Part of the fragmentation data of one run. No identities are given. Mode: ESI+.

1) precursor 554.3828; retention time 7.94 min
MAIN PEAKS [>25%]: m/z 554.385
OTHER PEAKS [<25%]: m/z 221.142	337.106	551.389

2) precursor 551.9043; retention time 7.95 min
MAIN PEAKS [>25%]: m/z 549.387
OTHER PEAKS [<25%]: m/z 550.391

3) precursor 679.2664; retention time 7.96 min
MAIN PEAKS [>25%]: m/z 337.111	365.143
OTHER PEAKS [<25%]: m/z 338.116	366.146	367.148	677.494

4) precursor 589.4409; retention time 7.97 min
MAIN PEAKS [>25%]: m/z 411.370	589.441
OTHER PEAKS [<25%]: m/z 81.073	412.372	413.379	429.384

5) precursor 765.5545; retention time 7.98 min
MAIN PEAKS [>25%]: m/z 449.312	765.550
OTHER PEAKS [<25%]: m/z 337.113	365.141	450.276	450.318	451.277	451.320	763.489

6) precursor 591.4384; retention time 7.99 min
MAIN PEAKS [>25%]: m/z 411.371	412.374	589.442
OTHER PEAKS [<25%]: m/z 413.375	429.379	591.446

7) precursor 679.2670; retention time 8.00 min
MAIN PEAKS [>25%]: m/z 337.112	365.143	677.496
OTHER PEAKS [<25%]: m/z 338.113	366.146	367.146

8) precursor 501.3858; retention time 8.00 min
MAIN PEAKS [>25%]: m/z 501.387
OTHER PEAKS [<25%]: m/z 501.245

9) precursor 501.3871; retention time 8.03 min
MAIN PEAKS [>25%]: m/z 501.387
OTHER PEAKS [<25%]: m/z 501.273

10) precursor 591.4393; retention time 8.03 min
MAIN PEAKS [>25%]: m/z 411.371	412.375	589.443
OTHER PEAKS [<25%]: m/z 159.120	337.114	413.373	429.380	430.392

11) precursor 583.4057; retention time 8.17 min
MAIN PEAKS [>25%]: m/z 583.404
OTHER PEAKS [<25%]: m/z 175.135	267.160	337.111	558.019	580.396	580.901	581.407

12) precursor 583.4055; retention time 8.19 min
MAIN PEAKS [>25%]: m/z 583.406
OTHER PEAKS [<25%]: m/z 263.002	267.160	337.109	483.371	581.389

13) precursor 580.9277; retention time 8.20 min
MAIN PEAKS [>25%]: m/z 180.993	235.004	262.999
OTHER PEAKS [<25%]: m/z 145.006	152.999	162.984	181.997	199.005	216.992	217.996	219.000	236.005	237.061	244.990	264.002	267.162	275.069	291.070	319.065	337.111	375.129	393.149	447.307	449.197	483.373

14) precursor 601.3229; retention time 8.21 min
MAIN PEAKS [>25%]: m/z 315.102	601.324
OTHER PEAKS [<25%]: m/z 159.021	177.031	179.072	180.075	213.033	215.049	233.086	241.028	259.038	287.104	316.107	317.110	337.110	365.143	369.115	371.127	415.123	427.195	443.188	445.202	471.184	472.187	489.194	499.250	500.256	501.270	502.272	527.247	528.250	545.260	546.262	547.264	599.431

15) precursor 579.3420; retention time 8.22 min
MAIN PEAKS [>25%]: m/z 180.993	235.004	262.999
OTHER PEAKS [<25%]: m/z 152.998	162.982	181.996	188.996	191.014	199.003	216.994	219.010	236.007	237.057	244.988	264.004	275.071	281.009	291.068	293.116	319.065	337.075	375.128	393.137	449.202

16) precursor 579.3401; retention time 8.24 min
MAIN PEAKS [>25%]: m/z 180.993	235.004	263.000
OTHER PEAKS [<25%]: m/z 145.006	152.998	162.981	181.997	188.999	191.014	199.004	207.008	216.993	219.009	236.007	237.056	244.989	264.004	275.070	281.010	291.069	293.122	319.063	337.074	375.128	393.140	449.202

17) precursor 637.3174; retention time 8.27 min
MAIN PEAKS [>25%]: m/z 525.191	581.254	582.257	637.318
OTHER PEAKS [<25%]: m/z 147.119	239.051	325.209	337.029	337.113	393.093	394.097	469.124	526.194	583.261

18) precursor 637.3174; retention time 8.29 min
MAIN PEAKS [>25%]: m/z 337.030	393.093	525.189	581.254	582.257	637.318
OTHER PEAKS [<25%]: m/z 147.119	239.050	295.114	338.033	394.096	469.125	526.193	583.259

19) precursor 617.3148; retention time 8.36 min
MAIN PEAKS [>25%]: m/z 315.098	476.001	477.999	540.013	558.026	617.319
OTHER PEAKS [<25%]: m/z 179.070	245.941	259.036	269.140	287.956	289.947	291.939	316.104	331.956	337.108	351.965	353.963	389.180	391.973	393.972	395.975	413.987	415.978	455.993	487.173	494.004	496.006	539.897	543.246	561.258	562.249	602.029	613.928	614.437	615.460

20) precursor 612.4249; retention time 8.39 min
MAIN PEAKS [>25%]: m/z 612.426
OTHER PEAKS [<25%]: m/z 117.094	157.109	179.069	180.986	209.057	269.141	283.269	313.204	315.099	331.219	337.109	447.303	609.350	609.417	610.345	610.432

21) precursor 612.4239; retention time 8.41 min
MAIN PEAKS [>25%]: m/z 612.426
OTHER PEAKS [<25%]: m/z 117.094	175.134	315.098	337.107	389.257	561.259	609.336	609.408	610.351	610.430

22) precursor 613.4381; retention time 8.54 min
MAIN PEAKS [>25%]: m/z 611.420	613.440
OTHER PEAKS [<25%]: m/z 337.105	611.920

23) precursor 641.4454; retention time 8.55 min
MAIN PEAKS [>25%]: m/z 641.444
OTHER PEAKS [<25%]: m/z 117.091	175.133	283.271	325.206	326.200	337.108	338.112	639.440

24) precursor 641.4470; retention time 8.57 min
MAIN PEAKS [>25%]: m/z 641.445
OTHER PEAKS [<25%]: m/z 117.094	149.064	175.133	283.269	325.207	326.198	337.111	338.116	365.140	638.447	639.408

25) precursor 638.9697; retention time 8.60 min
MAIN PEAKS [>25%]: m/z 157.105	175.134	325.203	337.109	447.296	563.384	581.251	635.505	637.450
OTHER PEAKS [<25%]: m/z 233.176	309.291	337.034

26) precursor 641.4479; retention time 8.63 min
MAIN PEAKS [>25%]: m/z 641.446
OTHER PEAKS [<25%]: m/z 99.083	117.094	157.104	291.221	303.140	313.199	325.203	337.108	389.253	425.343	505.346	563.387	638.448	639.418

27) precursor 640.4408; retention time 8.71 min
MAIN PEAKS [>25%]: m/z 640.437
OTHER PEAKS [<25%]: m/z 97.066	115.077	157.109	325.204	337.107	353.188	581.286	637.310	638.365

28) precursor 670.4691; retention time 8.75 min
MAIN PEAKS [>25%]: m/z 670.467
OTHER PEAKS [<25%]: m/z 158.966	325.206	337.108	365.148	667.461	667.526	668.519

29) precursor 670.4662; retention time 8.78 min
MAIN PEAKS [>25%]: m/z 670.468
OTHER PEAKS [<25%]: m/z 117.093	233.083	233.182	331.209	337.107	338.113	365.138	371.247	447.298	505.340	621.429	667.409	667.452	667.521

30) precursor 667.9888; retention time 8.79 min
MAIN PEAKS [>25%]: m/z 117.093	175.137	291.217	313.206	337.112	365.144	447.301	487.333	563.376	665.446	665.504	666.448

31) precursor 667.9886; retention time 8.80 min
MAIN PEAKS [>25%]: m/z 117.092	157.108	175.135	215.148	233.176	331.215	337.112	365.143	389.257	447.302	505.335	563.385	621.421	665.417	665.495
OTHER PEAKS [<25%]: m/z 186.127	313.202

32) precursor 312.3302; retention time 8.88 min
MAIN PEAKS [>25%]: m/z 149.061	312.330
OTHER PEAKS [<25%]: m/z 88.078	105.036	310.308

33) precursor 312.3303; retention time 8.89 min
MAIN PEAKS [>25%]: m/z 105.035	149.061	312.330
OTHER PEAKS [<25%]: m/z 88.077	310.316

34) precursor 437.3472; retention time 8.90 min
MAIN PEAKS [>25%]: m/z 437.348
OTHER PEAKS [<25%]: m/z 95.088	173.134	185.130	191.182	235.174	287.240	419.337	420.346	423.366

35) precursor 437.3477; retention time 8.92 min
MAIN PEAKS [>25%]: m/z 437.347
OTHER PEAKS [<25%]: m/z 95.087	107.088	109.103	119.088	121.104	123.119	135.118	149.100	149.132	161.133	163.115	165.132	173.130	175.151	189.130	189.164	191.182	207.174	215.182	233.193	235.172	287.243	301.259	419.339	423.364

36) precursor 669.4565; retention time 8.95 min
MAIN PEAKS [>25%]: m/z 669.458
OTHER PEAKS [<25%]: m/z 115.078	215.013	337.106	365.139	367.148	666.496

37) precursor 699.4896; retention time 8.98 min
MAIN PEAKS [>25%]: m/z 699.487
OTHER PEAKS [<25%]: m/z 87.045	99.085	115.076	117.093	175.135	177.119	184.075	186.128	233.173	337.108	365.137	389.255	390.265	447.298	505.350	563.393	621.425	679.462

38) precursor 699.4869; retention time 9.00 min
MAIN PEAKS [>25%]: m/z 699.488
OTHER PEAKS [<25%]: m/z 117.093	175.135	184.076	186.126	215.146	233.173	255.162	313.204	331.208	337.108	389.253	447.298	505.339	563.388	621.426	679.469	696.443

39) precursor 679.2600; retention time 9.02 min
MAIN PEAKS [>25%]: m/z 337.108	365.140
OTHER PEAKS [<25%]: m/z 99.081	108.087	117.092	157.124	175.137	338.113	366.143	367.145

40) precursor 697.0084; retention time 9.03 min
MAIN PEAKS [>25%]: m/z 81.033	99.082	115.077	117.091	157.105	175.135	186.126	233.177	313.202	337.107	371.245	389.259	390.259	447.301	448.303	505.346	563.381	564.372	621.430	679.464	680.465	694.470	695.486
OTHER PEAKS [<25%]: m/z 158.108	331.210	401.240	622.427	693.442

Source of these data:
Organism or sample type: Homo sapiens
Mass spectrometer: maXis
Preparation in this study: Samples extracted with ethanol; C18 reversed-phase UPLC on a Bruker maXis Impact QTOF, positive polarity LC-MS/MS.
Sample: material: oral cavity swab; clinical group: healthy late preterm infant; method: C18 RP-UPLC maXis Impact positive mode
